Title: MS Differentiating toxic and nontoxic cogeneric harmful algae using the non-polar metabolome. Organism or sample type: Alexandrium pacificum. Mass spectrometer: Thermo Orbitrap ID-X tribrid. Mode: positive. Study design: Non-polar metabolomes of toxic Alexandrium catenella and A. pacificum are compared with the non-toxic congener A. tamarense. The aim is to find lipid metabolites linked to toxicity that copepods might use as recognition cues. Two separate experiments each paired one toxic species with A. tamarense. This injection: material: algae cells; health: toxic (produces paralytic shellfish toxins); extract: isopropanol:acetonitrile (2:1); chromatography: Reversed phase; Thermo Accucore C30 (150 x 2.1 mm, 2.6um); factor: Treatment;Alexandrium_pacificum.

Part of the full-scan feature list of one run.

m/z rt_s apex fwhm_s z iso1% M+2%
249.149 78 1.1e6 3 1 20 -
327.217 78 8.1e5 4 1 18 -
267.159 78 7.2e5 4 - - -
344.243 78 5.7e5 4 1 29 -
309.206 78 3.1e6 4 1 19 -
277.180 78 1.2e6 8 - - -
295.227 78 6.4e5 4 1 16 -
720.417 79 1.1e6 3 1 37 -
1069.716 79 6.8e5 4 1 62 20
697.341 79 2.3e6 3 1 27 8
428.337 79 2.0e6 7 1 26 -
351.253 79 5.8e5 8 1 17 -
304.300 81 2.7e6 3 1 23 -
510.342 81 1.0e6 3 1 30 -
328.285 81 9.2e5 6 1 25 -
958.552 81 5.8e5 3 1 54 19
474.342 81 1.6e6 4 1 27 -
470.384 81 5.8e5 18 1 34 -
516.389 82 6.2e5 5 1 34 -
342.300 83 1.8e6 4 1 19 -
297.242 83 1.3e6 4 1 21 -
384.347 83 9.8e5 3 1 24 -
398.363 83 5.8e5 4 1 29 -
444.368 84 6.3e5 8 1 30 -
492.353 84 1.9e6 3 1 25 -
297.326 84 1.1e6 3 1 17 -
533.272 86 3.3e6 3 1 31 3
349.237 86 1.9e6 4 1 23 -
556.348 86 1.8e6 3 1 33 6
358.295 86 1.0e6 8 1 23 -
452.301 86 1.0e6 6 1 25 -
401.269 86 6.9e5 8 - - -
457.256 86 6.8e5 7 1 31 -
257.190 86 5.8e5 3 1 29 -
462.321 87 1.7e6 4 1 35 -
372.311 87 1.5e6 5 1 23 -
399.253 87 1.2e6 3 1 24 -
439.245 87 1.0e6 3 1 24 -
480.332 87 9.0e5 6 1 29 -
674.468 87 6.8e5 3 1 36 -
586.416 88 1.8e6 3 1 27 -
630.442 88 1.2e6 3 1 28 -
486.379 88 6.9e5 14 1 30 -
542.390 88 1.9e6 3 1 32 -
498.364 89 1.6e6 3 1 27 -
472.363 89 8.1e5 9 1 26 -
454.337 89 1.0e6 3 1 18 -
410.311 89 8.7e5 3 - - -
718.401 90 2.9e6 4 1 37 8
384.274 90 8.4e5 4 1 29 -
502.337 91 1.7e6 3 1 30 -
353.269 91 1.3e6 4 1 21 -
332.331 91 8.3e5 3 - - -
454.389 91 7.0e5 8 1 31 -
375.251 91 6.5e5 4 1 27 -
536.358 92 4.5e6 3 1 33 5
440.373 92 1.6e6 4 1 29 -
342.300 92 1.3e6 4 1 20 -
474.306 92 1.0e6 3 1 27 -
303.232 92 7.7e5 3 1 24 -
479.262 92 6.7e5 3 1 29 -
355.284 92 6.7e5 3 1 32 -
558.364 92 1.6e6 4 1 32 -
297.242 92 8.0e5 3 1 19 -
442.389 92 6.6e5 6 - - -
388.212 92 6.4e5 3 1 25 -
400.342 93 3.1e6 4 1 26 2
535.288 93 3.0e6 3 1 30 -
351.253 93 2.7e6 3 1 21 -
512.358 93 1.2e6 3 1 33 -
355.284 93 8.6e5 3 1 25 -
513.306 93 6.5e5 3 1 35 -
267.172 93 3.6e6 3 1 12 -
348.253 93 1.0e6 4 1 20 -
386.326 93 1.0e6 5 1 23 -
368.292 93 7.3e5 3 1 19 -
354.277 94 1.3e6 3 - - -
303.195 94 1.3e6 3 1 25 -
400.306 94 1.4e6 4 1 25 -
484.324 94 8.0e5 3 1 20 -
646.326 94 7.1e5 4 1 42 -
384.274 95 2.0e6 4 1 20 -
426.358 95 7.4e5 5 1 26 -
426.321 95 7.0e5 4 1 23 -
307.190 95 6.2e5 3 1 23 -
929.680 95 6.0e5 3 1 58 26
332.331 96 2.7e6 3 1 26 -
456.368 96 8.6e5 17 1 26 -
550.374 96 7.8e5 3 1 26 -
316.321 97 2.3e6 3 - - -
454.353 97 9.9e5 3 1 26 -
468.368 97 5.8e5 4 1 30 -
412.306 97 2.1e6 3 1 22 -
416.301 97 6.8e5 3 1 22 -
414.321 98 2.1e6 3 1 23 -
385.270 98 1.9e6 4 - - -
703.439 98 1.7e6 3 1 42 8
295.190 98 1.7e6 3 1 20 -
708.411 98 5.9e5 2 1 40 -
249.185 99 2.0e6 3 1 20 -
231.174 99 8.3e5 3 - - -
680.379 99 6.8e5 3 1 47 -
356.316 99 6.2e5 3 1 26 -
429.332 99 5.6e5 4 1 23 -
444.308 99 4.6e6 3 1 23 -
761.458 99 6.2e5 3 - - -
421.233 100 1.9e6 2 1 14 -
205.086 100 2.4e6 3 1 11 -
301.141 100 2.0e6 3 1 17 -
324.217 100 5.6e5 3 1 27 -
150.027 101 6.1e5 3 - - -
704.516 102 8.6e5 3 1 47 -
305.211 102 7.7e5 4 1 24 32
616.463 102 4.4e6 3 1 36 6
660.489 102 2.1e6 3 1 36 -
353.269 103 9.6e5 6 1 20 -
533.366 103 6.4e5 4 - - -
556.348 103 4.5e6 3 1 26 5
1123.740 103 1.9e6 2 1 63 22
1145.722 103 8.6e5 2 1 80 -
377.269 104 6.1e5 3 - - -
354.264 104 3.7e6 3 1 19 -
423.332 104 2.1e6 2 1 20 -
512.416 104 1.4e6 3 1 29 -
489.340 104 1.2e6 3 1 23 -
467.358 104 5.8e5 3 - - -
445.313 105 3.3e6 3 1 24 5
466.410 105 1.6e6 3 1 21 -
561.304 105 7.2e5 4 - - -
410.326 105 6.3e5 3 - - -
357.261 105 4.7e6 3 1 19 -
520.384 105 1.2e6 3 1 36 -
422.384 106 3.1e6 3 1 24 -
313.235 106 2.0e6 3 1 18 -
436.400 106 7.8e5 4 1 31 -
378.358 106 7.5e5 3 1 27 -
349.237 106 6.1e5 4 - - -
709.414 107 6.1e5 6 - - -
692.416 107 1.4e6 8 1 48 17
486.415 107 6.0e5 7 1 34 -
664.384 108 1.1e6 10 1 45 11
476.358 108 2.6e6 3 1 29 -
384.347 108 2.0e6 4 1 28 -
426.394 108 1.7e6 3 1 26 -
339.289 108 1.5e6 4 1 23 -
440.410 108 1.1e6 3 1 29 -
708.411 108 1.1e6 6 - - -
386.326 108 9.0e5 7 - - -
680.379 108 8.5e5 8 1 38 -
834.579 109 6.3e5 3 1 46 -
790.552 109 1.3e6 3 1 41 -
544.363 109 8.4e5 3 1 42 -
746.526 110 2.5e6 3 1 40 9
702.500 110 4.6e6 3 1 38 6
414.358 110 1.3e6 4 1 30 -
291.232 110 1.3e6 4 1 23 -
448.290 111 2.0e6 3 1 18 -
564.389 111 1.2e6 3 1 44 -
456.405 111 6.0e5 12 1 39 -
403.233 112 1.1e6 3 1 21 -
574.326 112 1.0e6 3 1 33 -
426.358 112 1.0e6 8 1 35 -
395.277 112 8.9e5 4 1 23 -
284.331 112 8.4e5 3 1 24 -
854.584 112 7.0e5 3 1 40 -
669.340 112 6.0e5 4 - - -
731.467 112 1.3e6 2 1 46 -
351.253 112 1.2e6 4 1 23 -
373.235 112 9.8e5 2 - - -
363.289 112 9.4e5 3 1 24 -
575.377 112 8.7e5 3 1 42 -
726.511 112 7.1e5 2 1 49 -
749.477 112 5.8e5 3 1 64 -
531.350 113 1.3e6 3 1 30 15
810.558 113 1.1e6 3 1 38 -
325.274 113 8.9e5 3 1 18 -
370.332 113 8.1e5 4 1 23 -
514.410 113 7.0e5 15 - - -
766.531 113 1.5e6 3 1 50 11
275.201 113 1.3e6 4 1 20 -
487.324 113 1.2e6 3 1 37 9
554.426 113 7.8e5 4 1 34 50
219.174 113 7.4e5 3 - - -
329.209 113 7.0e5 3 - - -
352.285 114 2.8e6 3 1 23 -
722.505 114 2.0e6 3 1 38 -
512.356 114 1.8e6 3 1 29 -
443.298 114 1.6e6 3 1 26 -
510.400 114 1.2e6 3 1 20 27
712.442 114 7.3e5 4 1 41 -
678.479 114 2.7e6 3 1 38 8
466.374 114 1.7e6 3 1 29 -
534.400 114 1.6e6 3 1 32 -
641.188 114 1.5e6 3 1 48 16
377.290 114 1.0e6 3 1 21 -
825.557 114 6.8e5 5 1 46 -
355.284 114 6.1e5 6 1 24 -
634.453 115 2.6e6 4 1 35 9
394.316 115 2.3e6 3 1 20 -
297.242 115 1.8e6 3 1 27 -
422.348 115 1.7e6 3 1 20 -
319.224 115 1.7e6 3 1 16 -
279.232 115 1.6e6 3 1 20 -
399.272 115 1.5e6 3 1 17 -
339.289 115 1.1e6 7 1 26 -
342.300 115 1.0e6 3 1 27 -
582.364 115 8.3e5 3 1 28 -
227.201 115 8.2e5 4 - - -
378.321 115 5.7e5 3 - - -
590.426 115 2.6e6 4 1 34 -
546.400 116 2.4e6 4 1 32 6
625.193 116 6.4e5 4 1 36 -
360.362 116 3.0e6 3 1 29 -
607.183 116 2.3e6 4 1 37 11
685.251 116 1.0e6 4 1 48 16
391.263 116 9.7e5 3 1 33 -
468.405 116 7.3e5 6 1 36 -
492.353 116 6.7e5 3 1 32 -
530.405 116 6.2e5 3 1 27 -
702.442 116 6.0e5 3 1 44 -
502.374 117 1.9e6 3 1 26 -
402.358 117 6.5e5 4 - - -
442.389 118 2.4e6 5 1 36 -
458.348 118 1.3e6 3 1 22 -
428.373 118 9.6e5 4 1 27 -
397.331 118 9.4e5 6 1 29 -
372.347 118 8.7e5 3 1 22 -
484.436 118 7.8e5 4 1 46 -
486.379 118 7.3e5 4 1 41 -
470.420 118 6.5e5 4 1 30 -
484.400 118 6.4e5 14 1 35 -
470.384 118 4.0e6 3 1 26 -
505.393 118 2.4e6 3 - - -
369.264 118 2.0e6 3 1 28 -
365.269 118 1.7e6 3 1 19 -
341.247 118 1.5e6 9 1 26 -
400.342 118 1.5e6 6 1 22 -
391.246 118 9.8e5 3 1 28 -
442.353 118 8.6e5 3 1 21 -
305.211 118 8.3e5 3 1 25 -
384.347 118 7.3e5 3 1 30 -
419.313 118 6.1e5 3 - - -
337.237 119 2.4e6 3 1 22 -
402.300 119 1.9e6 3 1 27 -
386.290 119 1.6e6 3 1 23 -
325.358 119 9.5e5 3 - - -
498.415 119 6.4e5 16 1 34 -
357.242 119 2.6e6 6 1 20 -
590.390 120 7.9e5 4 1 45 -
840.478 120 6.7e5 3 - - -
1001.722 121 4.1e6 2 1 51 23
493.476 121 6.2e5 3 - - -
614.484 121 6.1e5 7 - - -
1002.224 121 5.5e5 2 - - -
173.449 121 8.3e5 5 - - -
630.379 121 7.7e5 5 1 48 -
1278.745 122 2.4e6 3 1 84 40
648.891 122 2.4e6 3 1 12 -
963.567 122 1.8e6 3 2 127 -
535.321 122 1.5e6 3 1 44 -
776.573 122 7.9e5 2 - - -
574.395 122 6.5e5 9 - - -
570.358 122 6.4e5 3 - - -
658.510 122 6.2e5 6 - - -
589.442 122 6.1e5 3 - - -
311.294 123 1.6e6 3 1 16 -
732.547 123 1.0e6 3 1 46 -
604.406 123 7.9e5 3 1 30 -
570.458 123 7.1e5 6 1 33 -
510.342 123 1.5e6 3 1 38 -
688.521 123 1.2e6 4 1 40 -
538.374 123 6.3e5 3 - - -
353.389 124 4.0e6 3 1 27 -
526.431 124 6.8e5 7 1 38 -
644.494 124 1.6e6 3 1 34 -
718.468 124 1.0e6 4 - - -
482.405 124 9.2e5 5 1 37 68
732.483 124 8.0e5 4 - - -
438.379 124 7.4e5 4 - - -
354.300 124 6.6e5 4 - - -
678.427 124 6.3e5 4 - - -
516.389 125 1.9e6 4 1 35 -
600.468 125 1.8e6 3 1 32 -
588.411 125 1.3e6 4 1 33 -
512.431 125 7.5e5 7 1 37 -
385.342 125 5.7e5 3 - - -
556.442 125 2.8e6 3 1 22 -
309.242 125 2.0e6 6 - - -
391.263 125 1.8e6 3 - - -
607.183 125 1.3e6 3 1 34 -
656.235 125 7.3e5 4 1 46 -
454.389 125 5.7e5 6 1 34 -
512.416 126 2.2e6 3 1 27 -
472.363 126 2.1e6 3 1 30 -
589.319 126 1.4e6 3 1 34 -
415.212 126 1.1e6 3 1 18 -
587.321 126 1.1e6 3 1 51 -
410.257 126 9.5e5 3 1 17 -
285.290 126 3.8e6 3 1 18 -
746.520 126 2.9e6 4 1 43 -
641.188 126 1.5e6 3 1 41 -
701.246 126 1.5e6 4 1 55 21
414.358 126 7.2e5 8 - - -
532.384 126 6.2e5 3 - - -
658.542 126 6.0e5 2 - - -
735.498 127 4.6e6 3 1 48 -
635.467 127 3.3e6 3 1 35 -
626.426 127 2.5e6 4 1 35 7
468.389 127 2.0e6 4 1 21 -
653.477 127 2.0e6 2 1 38 -
734.502 127 1.3e6 4 - - -
630.511 127 1.3e6 2 - - -
648.522 127 1.2e6 2 1 34 -
473.345 127 8.6e5 3 - - -
702.479 127 6.8e5 4 1 41 -
730.543 128 2.1e6 2 1 44 -
429.319 128 1.2e6 3 1 20 20
753.509 128 6.4e5 3 - - -
424.363 128 2.0e6 3 1 24 -
774.515 128 1.6e6 3 1 47 -
380.337 128 1.3e6 3 - - -
748.553 128 1.2e6 2 1 49 -
774.557 128 9.7e5 2 - - -
701.282 128 9.5e5 3 1 45 -
426.394 128 8.9e5 3 - - -
385.292 128 8.7e5 3 - - -
576.332 128 8.3e5 2 1 30 -
886.568 128 7.9e5 3 1 49 -
482.457 128 5.8e5 4 - - -
835.529 129 4.3e6 4 1 58 22
381.336 129 1.8e6 4 1 27 -
618.379 129 1.4e6 3 1 37 -
730.531 129 1.2e6 3 1 45 -
531.274 129 1.2e6 3 1 37 -
548.301 129 1.1e6 3 1 34 -
363.311 129 8.4e5 3 - - -
632.395 129 5.8e5 4 1 48 -
696.468 129 5.6e5 5 1 39 -
870.573 129 1.4e6 3 1 59 -
446.307 129 1.3e6 4 - - -
319.284 129 8.4e5 3 - - -
441.240 129 7.7e5 3 - - -
830.574 130 2.8e6 4 1 56 22
1278.745 130 2.7e6 3 1 84 32
848.585 130 2.5e6 3 1 64 27
311.237 130 2.4e6 3 1 19 -
686.505 130 2.3e6 3 1 36 -
853.540 130 1.5e6 4 1 70 29
353.305 130 1.0e6 3 - - -
834.533 130 1.0e6 4 - - -
590.351 130 9.2e5 3 - - -
535.321 130 9.2e5 3 - - -
829.578 130 8.6e5 3 - - -
755.520 130 8.5e5 4 1 60 -
293.226 130 7.5e5 3 - - -
847.588 130 6.6e5 3 - - -
718.468 130 4.7e6 3 1 48 17
744.505 130 3.6e6 3 1 46 -
642.479 130 3.6e6 3 1 42 -
732.484 130 2.7e6 3 1 48 12
1055.622 130 1.4e6 3 1 82 -
1284.687 130 1.1e6 2 - - -
352.321 130 9.7e5 6 - - -
603.408 130 9.3e5 3 - - -
411.347 130 8.8e5 4 1 32 -
630.379 130 8.0e5 3 - - -
571.342 130 7.7e5 3 - - -
790.589 130 7.6e5 3 1 40 -
642.458 130 7.6e5 3 1 46 -
312.363 130 7.1e5 3 - - -
409.331 130 5.9e5 6 - - -
834.615 130 5.6e5 4 1 34 -
374.303 130 5.5e5 5 - - -
637.305 131 4.6e6 3 1 34 -
598.453 131 4.3e6 3 1 42 -
504.390 131 1.2e6 3 1 31 -
659.287 131 1.2e6 3 - - -
285.290 131 9.4e5 3 - - -
746.563 131 9.0e5 3 1 48 -
510.364 131 7.9e5 3 - - -
383.316 131 7.0e5 8 - - -
710.395 131 6.8e5 2 - - -
528.426 131 6.3e5 15 - - -
487.795 131 6.1e5 4 2 61 -
554.426 131 3.6e6 3 1 31 8
702.536 131 9.8e5 4 - - -
428.373 131 8.6e5 6 - - -
985.513 131 5.6e5 7 1 64 -
656.452 132 4.5e6 3 1 44 10
609.198 132 1.6e6 3 1 46 18
658.510 132 1.5e6 3 1 40 -
353.389 132 1.2e6 4 - - -
559.382 132 8.4e5 3 - - -
758.472 132 7.9e5 5 - - -
962.547 132 7.9e5 4 1 51 -
369.348 132 5.6e5 3 - - -
915.560 132 5.5e5 2 - - -
980.558 132 2.9e6 5 1 69 21
510.400 132 2.5e6 3 1 22 -
516.390 132 1.9e6 3 - - -
